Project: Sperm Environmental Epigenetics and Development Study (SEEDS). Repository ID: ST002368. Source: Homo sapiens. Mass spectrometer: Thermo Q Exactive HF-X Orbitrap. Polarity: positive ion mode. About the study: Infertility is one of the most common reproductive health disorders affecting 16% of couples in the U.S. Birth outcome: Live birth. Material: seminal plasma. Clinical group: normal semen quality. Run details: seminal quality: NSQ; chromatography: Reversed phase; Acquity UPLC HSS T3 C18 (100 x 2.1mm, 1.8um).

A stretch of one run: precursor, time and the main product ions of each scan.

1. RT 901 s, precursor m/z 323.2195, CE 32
72.9370 : 29, 80.9477 : 17, 84.9378 : 21, 102.9485 : 13,
118.9447 : 7, 144.9945 : 7, 188.8592 : 8, 190.8740 : 47,
191.8815 : 18, 202.8739 : 15, 206.8675 : 27, 207.8741 : 11,
208.8834 : 100, 209.8862 : 9, 218.8666 : 43, 219.8728 : 8,
220.8851 : 23, 222.8996 : 7, 224.8789 : 14, 226.8951 : 8,
232.8809 : 7, 236.8790 : 11, 248.8770 : 13, 252.8724 : 10,
277.0971 : 14, 290.9247 : 10, 295.9525 : 7, 308.9345 : 72

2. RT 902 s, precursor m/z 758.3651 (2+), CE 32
291.8075 : 8, 307.8014 : 8, 331.8057 : 6, 377.8783 : 6,
397.9045 : 6, 405.8740 : 15, 435.9195 : 16, 437.9214 : 11,
439.9166 : 35, 440.9163 : 9, 453.9268 : 14, 536.8582 : 6,
538.8718 : 7, 584.8950 : 9, 594.8983 : 9, 595.8984 : 6,
596.8964 : 53, 597.9003 : 13, 598.8905 : 100, 599.8923 : 40,
600.8953 : 8, 612.8962 : 8, 613.8956 : 7, 755.8674 : 15,
916.8492 : 11, 917.8351 : 16, 918.8351 : 14, 920.8302 : 6

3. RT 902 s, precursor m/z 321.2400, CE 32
80.9478 : 36, 182.1288 : 30, 189.0456 : 30, 202.8732 : 32,
206.8889 : 83, 220.8752 : 32, 222.8818 : 87, 233.0694 : 45,
264.9064 : 27, 289.1768 : 36, 303.2304 : 54, 306.9403 : 100,
313.8942 : 28

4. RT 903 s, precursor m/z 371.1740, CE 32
57.0701 : 3, 69.0700 : 5, 71.0857 : 2, 73.0469 : 2,
81.0702 : 1, 83.0857 : 2, 85.1016 : 2, 91.0575 : 2,
95.0854 : 2, 97.1012 : 2, 111.1169 : 5, 127.0073 : 3,
145.0177 : 4, 163.0277 : 2, 202.8749 : 2, 233.0686 : 4,
285.0110 : 2, 304.9411 : 2, 310.9356 : 1, 311.2945 : 100,
312.2980 : 26, 321.2124 : 2, 322.9526 : 3, 325.1663 : 2,
339.2195 : 2, 343.1830 : 2, 355.0697 : 1, 371.1716 : 4

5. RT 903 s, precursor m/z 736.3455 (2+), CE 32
114.6380 : 15, 131.2221 : 15, 159.5839 : 14, 249.8159 : 16,
437.9171 : 23, 439.9049 : 100, 596.8801 : 39, 598.8838 : 94,
711.8448 : 22, 752.7556 : 20

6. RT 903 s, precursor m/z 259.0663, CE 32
80.9479 : 19, 82.9456 : 11, 84.9598 : 43, 139.0740 : 11,
167.0208 : 7, 168.9248 : 9, 185.0303 : 27, 185.9268 : 7,
194.9361 : 8, 197.0305 : 9, 203.9376 : 6, 212.9451 : 72,
213.9611 : 13, 215.0402 : 96, 218.8693 : 24, 219.8737 : 9,
227.0468 : 16, 230.9577 : 33, 231.0377 : 12, 244.9349 : 6,
245.0513 : 100

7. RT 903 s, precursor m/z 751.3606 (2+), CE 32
291.8067 : 14, 297.5649 : 12, 307.8038 : 12, 439.9141 : 60,
596.8970 : 32, 598.8992 : 100, 599.8947 : 27

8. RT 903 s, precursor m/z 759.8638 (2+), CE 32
291.8057 : 7, 297.8145 : 4, 303.8029 : 5, 307.8036 : 5,
331.7976 : 4, 377.8786 : 4, 397.9023 : 6, 405.8730 : 12,
423.8871 : 5, 435.9215 : 11, 437.9224 : 6, 439.9144 : 26,
440.9191 : 5, 453.9283 : 12, 538.8688 : 5, 556.8849 : 5,
584.9004 : 7, 596.8985 : 17, 597.9022 : 9, 598.8906 : 100,
599.8912 : 32, 600.8918 : 7, 612.8938 : 6, 755.8642 : 4,
757.8657 : 20, 759.8588 : 4, 920.8367 : 10, 921.8408 : 4

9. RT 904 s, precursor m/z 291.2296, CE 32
102.9485 : 15, 118.9450 : 14, 132.9602 : 15, 148.8132 : 11,
176.0810 : 21, 184.0786 : 11, 202.8725 : 22, 203.8812 : 14,
208.8848 : 25, 218.8671 : 100, 219.8756 : 27, 220.8851 : 50,
249.1854 : 49, 259.1163 : 29, 262.8259 : 22, 263.8302 : 20,
276.9477 : 16

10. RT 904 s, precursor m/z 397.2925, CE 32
239.0390 : 1, 257.0473 : 2, 313.1119 : 1, 331.1225 : 1,
341.1060 : 1, 369.1750 : 1, 387.1812 : 1, 397.2924 : 100

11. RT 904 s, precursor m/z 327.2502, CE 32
59.9600 : 2, 80.9478 : 11, 82.9447 : 4, 98.9843 : 68,
109.0258 : 27, 159.0088 : 9, 174.9920 : 17, 250.9953 : 3,
310.9777 : 4, 313.2083 : 5, 327.2473 : 100

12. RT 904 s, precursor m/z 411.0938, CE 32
62.0807 : 2, 80.9481 : 3, 355.0648 : 2, 406.4422 : 2,
411.0932 : 100

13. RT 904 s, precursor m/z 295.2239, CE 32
54.9380 : 29, 72.9368 : 16, 80.9483 : 36, 84.9598 : 33,
90.9780 : 20, 95.0860 : 18, 132.9592 : 16, 141.9182 : 14,
174.8994 : 22, 177.8666 : 16, 190.8752 : 39, 195.8772 : 25,
208.8844 : 67, 213.8884 : 22, 218.8662 : 19, 225.8865 : 27,
226.8943 : 24, 236.8793 : 64, 248.8177 : 18, 248.9045 : 29,
250.8910 : 76, 254.8859 : 36, 266.8228 : 100, 268.9039 : 40,
277.2181 : 34, 280.8420 : 18, 280.9167 : 26, 281.9121 : 36

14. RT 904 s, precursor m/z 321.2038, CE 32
80.9479 : 43, 204.8708 : 69, 206.8891 : 38, 222.8825 : 100,
233.0669 : 37, 249.1637 : 32, 289.1750 : 71, 302.8056 : 59,
303.2300 : 65, 306.9366 : 91

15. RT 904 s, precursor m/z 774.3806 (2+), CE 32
291.8058 : 8, 307.8041 : 10, 397.9058 : 8, 405.8724 : 15,
435.9162 : 14, 437.9177 : 9, 439.9144 : 46, 440.9202 : 9,
453.9238 : 12, 538.8700 : 8, 584.9019 : 21, 585.9103 : 7,
594.8949 : 10, 596.9001 : 18, 598.8919 : 100, 599.8917 : 31,
612.9000 : 18, 743.8741 : 12, 744.8795 : 7, 753.8548 : 7,
757.8644 : 40, 758.8642 : 15, 759.8608 : 8, 771.8600 : 13,
916.8376 : 30, 917.8417 : 15, 918.8299 : 10, 1075.8031 : 9

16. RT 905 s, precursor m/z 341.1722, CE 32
100.9328 : 3, 272.9247 : 3, 306.9346 : 3, 341.1681 : 100

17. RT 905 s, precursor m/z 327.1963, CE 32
80.9481 : 15, 82.9455 : 4, 90.0180 : 4, 95.0865 : 5,
98.9843 : 100, 109.0262 : 23, 159.0102 : 8, 159.0805 : 5,
174.9930 : 31, 204.8732 : 7, 215.1441 : 13, 250.9993 : 7,
291.2127 : 5, 313.2058 : 8

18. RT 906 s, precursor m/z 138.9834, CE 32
71.7029 : 100, 83.4018 : 94

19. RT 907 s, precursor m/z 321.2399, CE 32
80.9477 : 2, 145.0148 : 1, 152.0759 : 1, 158.9945 : 1,
173.0102 : 2, 174.9898 : 2, 189.0447 : 1, 204.8743 : 2,
206.8918 : 1, 215.0412 : 1, 220.8715 : 1, 222.8832 : 3,
232.8687 : 1, 233.0722 : 1, 275.1183 : 3, 293.1250 : 3,
303.2292 : 6, 306.9391 : 2, 321.2432 : 100

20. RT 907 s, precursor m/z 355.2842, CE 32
55.0548 : 7, 57.0702 : 21, 67.0544 : 14, 69.0700 : 15,
71.0856 : 36, 73.0474 : 6, 81.0699 : 39, 83.0855 : 21,
85.1011 : 22, 93.0706 : 7, 95.0856 : 52, 97.1010 : 21,
109.1012 : 25, 111.0812 : 6, 111.1168 : 9, 121.1020 : 6,
123.1167 : 15, 133.1025 : 7, 137.1324 : 15, 147.1182 : 6,
155.1432 : 59, 245.2271 : 16, 253.2530 : 12, 263.2353 : 15,
281.2467 : 12, 285.0126 : 7, 299.2570 : 14, 355.2874 : 100

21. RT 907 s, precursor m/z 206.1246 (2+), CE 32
67.9355 : 4, 83.9299 : 10, 84.9381 : 3, 96.9388 : 2,
99.0809 : 4, 101.9409 : 4, 102.9482 : 7, 114.9488 : 2,
116.0533 : 8, 116.9643 : 2, 119.9510 : 5, 127.9561 : 47,
130.9438 : 3, 141.9355 : 16, 144.9591 : 12, 145.9667 : 68,
146.0818 : 3, 146.9709 : 4, 159.9462 : 41, 159.9827 : 6,
163.9777 : 18, 173.9613 : 14, 177.9567 : 75, 177.9889 : 3,
178.9574 : 3, 191.9721 : 100, 192.9723 : 5, 206.1273 : 3

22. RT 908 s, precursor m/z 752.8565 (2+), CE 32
162.8764 : 7, 215.5803 : 7, 215.6263 : 12, 291.8099 : 12,
302.8071 : 14, 380.7334 : 10, 397.8992 : 11, 435.9259 : 11,
437.9189 : 12, 439.9167 : 70, 440.9146 : 11, 453.9366 : 14,
536.8559 : 8, 552.8474 : 10, 584.8966 : 13, 596.8941 : 14,
598.8943 : 100, 599.8872 : 34, 657.7125 : 9, 711.8141 : 17,
757.8394 : 13, 814.7755 : 12

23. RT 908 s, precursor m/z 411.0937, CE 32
80.9479 : 3, 239.1479 : 2, 337.1956 : 3, 411.0936 : 100

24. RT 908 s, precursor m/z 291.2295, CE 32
57.0698 : 9, 72.9372 : 12, 84.9371 : 16, 118.9808 : 15,
132.9965 : 18, 144.9948 : 15, 147.0117 : 23, 147.0423 : 10,
160.9895 : 13, 175.0056 : 17, 176.0804 : 22, 176.9841 : 23,
191.0017 : 25, 202.8752 : 17, 203.1073 : 16, 208.8837 : 21,
218.8672 : 72, 219.8741 : 15, 220.8849 : 27, 248.8816 : 12,
249.1849 : 42, 259.1134 : 30, 277.1124 : 20, 291.2261 : 100

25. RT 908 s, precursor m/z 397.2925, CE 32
80.9480 : 1, 302.7907 : 1, 397.2927 : 100

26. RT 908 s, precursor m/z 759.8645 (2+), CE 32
273.7939 : 4, 291.8051 : 6, 303.8055 : 4, 307.8006 : 5,
331.7977 : 4, 377.8835 : 4, 380.7396 : 4, 397.9050 : 6,
405.8750 : 11, 423.8822 : 5, 435.9219 : 10, 437.9186 : 5,
439.9155 : 22, 440.9171 : 6, 453.9282 : 12, 536.8611 : 4,
538.8680 : 5, 556.8775 : 5, 584.9012 : 7, 596.8940 : 16,
597.9016 : 9, 598.8907 : 100, 599.8923 : 28, 600.8904 : 7,
612.8900 : 5, 757.8672 : 19, 920.8380 : 10, 921.8351 : 4

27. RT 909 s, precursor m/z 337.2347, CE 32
67.9349 : 14, 80.9476 : 12, 170.9951 : 12, 174.9897 : 17,
185.0124 : 12, 189.0057 : 33, 190.8738 : 11, 201.8672 : 18,
202.8745 : 53, 207.1010 : 27, 208.8839 : 17, 216.8902 : 12,
218.8676 : 100, 219.8730 : 23, 220.8840 : 63, 230.8674 : 14,
234.9009 : 11, 236.8786 : 10, 242.9050 : 17, 248.8809 : 10,
258.8660 : 19, 272.9555 : 11, 290.9679 : 35, 308.8976 : 13,
308.9793 : 43, 319.1939 : 35, 322.9197 : 13, 335.1563 : 10

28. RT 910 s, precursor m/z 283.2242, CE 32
57.0700 : 1, 69.0697 : 1, 81.0695 : 1, 83.0853 : 1,
84.9593 : 1, 95.0856 : 1, 109.1006 : 1, 121.1004 : 1,
265.2539 : 1, 283.2227 : 100

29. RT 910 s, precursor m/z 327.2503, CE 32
80.9479 : 5, 82.9447 : 2, 98.9843 : 24, 174.9930 : 8,
243.0466 : 1, 271.1756 : 1, 313.2131 : 2, 327.2513 : 100

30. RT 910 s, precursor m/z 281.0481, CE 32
57.0701 : 38, 71.9753 : 33, 80.9479 : 54, 81.0704 : 46,
84.9600 : 44, 95.0854 : 83, 109.1014 : 77, 123.0820 : 43,
165.0901 : 64, 180.8900 : 79, 208.8829 : 100, 226.8875 : 39,
238.8954 : 44

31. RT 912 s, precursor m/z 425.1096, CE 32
80.9479 : 7, 188.1885 : 3, 207.0622 : 5, 281.1367 : 22,
309.1343 : 7, 365.1928 : 100, 365.2934 : 6, 369.1528 : 6,
425.1057 : 75

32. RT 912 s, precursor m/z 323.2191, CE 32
55.9349 : 9, 72.9373 : 29, 80.9478 : 19, 84.9373 : 22,
102.9487 : 10, 131.9516 : 8, 144.9960 : 10, 190.8725 : 44,
191.8798 : 18, 202.8743 : 9, 204.8838 : 8, 206.8687 : 22,
207.8769 : 9, 208.8837 : 100, 209.8869 : 14, 218.8670 : 39,
220.8853 : 24, 222.8964 : 10, 224.8790 : 14, 226.8917 : 10,
248.8763 : 12, 250.8948 : 8, 252.8774 : 9, 277.0988 : 14,
290.9230 : 11, 308.9341 : 74, 309.9353 : 11, 323.2171 : 38

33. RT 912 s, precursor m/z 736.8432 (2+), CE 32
280.9407 : 10, 297.8190 : 16, 302.7913 : 15, 333.8833 : 11,
377.8793 : 10, 397.9039 : 17, 405.8745 : 11, 437.9159 : 17,
439.9140 : 100, 453.9174 : 15, 462.6440 : 12, 596.8926 : 17,
598.8923 : 90, 599.8915 : 32, 711.8261 : 22, 757.8759 : 15,
870.7910 : 13

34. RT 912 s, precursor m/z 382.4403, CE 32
57.0705 : 9, 80.9482 : 18, 102.9927 : 6, 122.0840 : 7,
302.7901 : 8, 382.4399 : 100

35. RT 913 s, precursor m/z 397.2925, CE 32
80.9481 : 1, 302.7927 : 1, 397.2934 : 100

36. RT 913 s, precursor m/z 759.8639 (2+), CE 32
273.7928 : 3, 291.8051 : 5, 303.8029 : 4, 307.8018 : 4,
377.8798 : 3, 380.7392 : 3, 397.9069 : 5, 405.8719 : 10,
406.8743 : 3, 423.8839 : 4, 435.9219 : 10, 437.9197 : 4,
439.9153 : 22, 440.9153 : 5, 453.9289 : 11, 538.8710 : 4,
556.8813 : 4, 584.9014 : 6, 596.8972 : 17, 597.8992 : 8,
598.8906 : 100, 599.8911 : 29, 600.8979 : 6, 612.8999 : 5,
757.8655 : 18, 759.8632 : 3, 920.8345 : 10, 921.8404 : 5

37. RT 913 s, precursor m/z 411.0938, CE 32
80.9479 : 6, 130.9092 : 3, 179.2335 : 3, 411.0933 : 100

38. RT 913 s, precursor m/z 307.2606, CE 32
60.9666 : 25, 62.9444 : 27, 67.9351 : 23, 80.9483 : 100,
202.8741 : 68, 204.8748 : 59, 206.8914 : 35, 218.8707 : 45,
220.8832 : 79, 221.8851 : 53, 222.8847 : 72, 278.8455 : 46,
279.8581 : 29

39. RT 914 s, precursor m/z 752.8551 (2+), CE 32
126.4061 : 5, 206.8674 : 7, 210.8013 : 6, 291.8066 : 9,
297.8145 : 9, 302.7940 : 12, 303.8004 : 8, 309.8177 : 7,
317.8099 : 8, 397.9074 : 9, 405.8714 : 16, 408.7311 : 6,
411.8798 : 6, 439.9153 : 53, 440.9128 : 15, 453.9294 : 12,
512.8461 : 7, 552.8427 : 14, 584.8960 : 9, 596.8931 : 12,
598.8933 : 100, 599.8944 : 35, 612.8572 : 8, 711.8043 : 15,
726.7026 : 7, 743.8841 : 8, 814.7585 : 12

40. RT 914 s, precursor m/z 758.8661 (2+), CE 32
291.8064 : 7, 303.8028 : 6, 405.8752 : 14, 423.8911 : 6,
435.9220 : 11, 437.9182 : 12, 439.9150 : 27, 440.9191 : 5,
453.9289 : 13, 536.8620 : 5, 538.8725 : 6, 584.9095 : 8,
594.9019 : 6, 595.8986 : 5, 596.8976 : 54, 597.9019 : 13,
598.8913 : 100, 599.8928 : 35, 600.8939 : 8, 612.8992 : 7,
613.9129 : 6, 755.8739 : 12, 758.8665 : 16, 916.8434 : 10,
917.8486 : 15, 918.8498 : 14, 919.8312 : 5, 920.8283 : 7

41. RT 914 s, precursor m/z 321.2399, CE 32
80.9479 : 65, 84.9369 : 50, 188.8771 : 41, 204.8713 : 60,
206.8898 : 72, 220.8725 : 64, 221.8764 : 40, 222.8849 : 86,
232.8706 : 42, 233.0684 : 46, 277.0960 : 40, 289.1801 : 97,
303.2261 : 53, 306.9421 : 100

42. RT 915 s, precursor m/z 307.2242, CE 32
80.9472 : 3, 175.1111 : 1, 202.8707 : 2, 203.8745 : 1,
204.8735 : 2, 205.8773 : 1, 206.8863 : 1, 218.8669 : 2,
220.8818 : 4, 221.8801 : 1, 222.8810 : 3, 234.8961 : 1,
242.9000 : 1, 260.8411 : 1, 265.1747 : 3, 275.2003 : 1,
278.8492 : 2, 307.2224 : 100

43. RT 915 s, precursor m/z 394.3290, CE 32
80.9474 : 2, 394.3296 : 100

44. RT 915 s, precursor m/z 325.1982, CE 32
61.0114 : 9, 67.0426 : 8, 67.9354 : 16, 80.9478 : 41,
83.9301 : 12, 84.9378 : 18, 101.9212 : 8, 102.9483 : 13,
195.1010 : 26, 201.8671 : 17, 202.8733 : 94, 203.8813 : 22,
216.8918 : 16, 218.8681 : 58, 220.8841 : 100, 234.9024 : 9,
242.9061 : 15, 248.8904 : 11, 252.2810 : 10, 272.9553 : 12,
278.9437 : 30, 290.9628 : 51, 296.9534 : 82, 308.9748 : 47,
309.9729 : 12, 310.9395 : 13, 314.9659 : 41

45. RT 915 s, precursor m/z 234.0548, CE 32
55.9349 : 17, 71.9298 : 15, 72.9373 : 15, 84.9600 : 15,
90.9480 : 18, 99.0441 : 14, 102.9480 : 13, 106.9639 : 13,
116.9631 : 10, 128.9657 : 9, 142.9791 : 20, 145.0494 : 100,
156.0420 : 10, 173.9740 : 14, 174.0527 : 31, 202.0495 : 51,
206.9275 : 14, 219.9783 : 10, 220.0274 : 14

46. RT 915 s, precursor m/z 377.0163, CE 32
80.9479 : 29, 109.1346 : 24, 202.8732 : 37, 234.2230 : 23,
340.4058 : 38, 349.4072 : 100

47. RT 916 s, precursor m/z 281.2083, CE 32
57.0699 : 47, 68.9053 : 38, 80.9473 : 85, 81.0704 : 80,
95.0855 : 96, 109.1006 : 56, 133.1019 : 63, 165.0911 : 100,
180.8884 : 99, 208.8832 : 81, 226.8902 : 51

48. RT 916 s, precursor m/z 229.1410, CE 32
84.9601 : 26, 86.0959 : 23, 116.0719 : 32, 136.9542 : 70,
152.9320 : 31, 166.9456 : 55, 168.9254 : 41, 169.9240 : 23,
173.1339 : 28, 182.9421 : 69, 184.9557 : 31, 185.0280 : 35,
186.9323 : 40, 196.9564 : 100, 197.0440 : 27, 200.9521 : 36,
214.9676 : 58, 215.0409 : 35, 218.8677 : 55

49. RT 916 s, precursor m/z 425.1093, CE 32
80.9479 : 9, 115.0862 : 5, 207.0556 : 5, 281.1371 : 16,
360.1124 : 5, 365.1926 : 68, 425.1052 : 100

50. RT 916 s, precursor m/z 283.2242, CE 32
57.0697 : 1, 67.0538 : 1, 69.0696 : 1, 71.0489 : 1,
81.0692 : 1, 83.0848 : 1, 84.9595 : 1, 93.0686 : 1,
95.0846 : 2, 97.1004 : 1, 107.0854 : 1, 109.1008 : 1,
121.1016 : 1, 135.1168 : 1, 247.2392 : 1, 251.1763 : 1,
255.8846 : 1, 255.9658 : 1, 265.2527 : 1, 283.2220 : 100

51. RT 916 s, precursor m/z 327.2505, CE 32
80.9480 : 4, 82.9454 : 1, 89.0595 : 1, 98.9843 : 27,
174.9917 : 7, 204.8722 : 1, 251.0027 : 2, 271.1329 : 1,
312.8927 : 1, 313.2046 : 2, 327.2516 : 100
